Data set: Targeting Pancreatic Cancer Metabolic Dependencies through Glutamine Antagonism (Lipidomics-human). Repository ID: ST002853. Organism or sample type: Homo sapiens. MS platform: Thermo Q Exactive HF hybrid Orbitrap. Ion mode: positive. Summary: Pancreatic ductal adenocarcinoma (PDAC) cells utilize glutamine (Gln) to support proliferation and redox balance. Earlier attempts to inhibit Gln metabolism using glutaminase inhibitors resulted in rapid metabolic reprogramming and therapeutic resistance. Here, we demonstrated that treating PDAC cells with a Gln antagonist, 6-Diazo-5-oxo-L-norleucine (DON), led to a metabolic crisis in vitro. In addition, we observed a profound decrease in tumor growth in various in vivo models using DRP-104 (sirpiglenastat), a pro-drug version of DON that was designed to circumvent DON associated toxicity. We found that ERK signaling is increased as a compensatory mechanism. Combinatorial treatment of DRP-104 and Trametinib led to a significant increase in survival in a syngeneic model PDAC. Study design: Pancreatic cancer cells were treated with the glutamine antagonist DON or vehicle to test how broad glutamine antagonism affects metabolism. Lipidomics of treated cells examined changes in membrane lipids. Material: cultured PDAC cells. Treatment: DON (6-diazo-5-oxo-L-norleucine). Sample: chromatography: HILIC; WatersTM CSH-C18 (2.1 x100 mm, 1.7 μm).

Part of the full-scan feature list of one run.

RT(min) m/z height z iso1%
8.07 295.128 3.9e4 - -
8.07 77.741 3.6e4 - -
8.07 152.088 3.4e4 - -
8.07 121.503 3.1e4 - -
8.07 149.624 3.0e4 - -
8.07 154.061 2.8e4 - -
8.07 135.102 2.7e4 - -
8.07 261.121 2.7e4 - -
8.07 105.052 2.7e4 - -
8.07 89.023 2.7e4 - -
8.10 188.025 2.3e5 1 11
8.10 91.040 2.0e5 - -
8.10 157.072 9.0e4 - -
8.10 89.043 8.0e4 - -
8.10 166.053 6.6e4 - -
8.10 253.006 6.0e4 - -
8.10 127.123 4.9e4 - -
8.10 178.054 4.2e4 - -
8.10 157.065 3.5e4 - -
8.10 383.004 2.9e4 - -
8.10 100.022 2.6e4 - -
8.10 121.428 2.6e4 - -
8.10 361.022 2.5e4 - -
8.10 120.038 2.5e4 - -
8.10 142.086 2.4e4 - -
8.12 121.491 1.5e5 - -
8.12 151.056 1.3e5 - -
8.12 77.752 1.2e5 - -
8.12 77.718 7.8e4 - -
8.12 105.001 6.3e4 - -
8.12 154.057 6.3e4 - -
8.12 115.022 5.6e4 - -
8.12 149.657 3.2e4 - -
8.12 252.998 2.9e4 - -
8.12 359.038 2.9e4 - -
8.12 420.093 2.6e4 - -
8.12 255.004 2.5e4 - -
8.15 156.107 1.9e5 - -
8.15 156.036 1.7e5 - -
8.15 130.065 1.4e5 - -
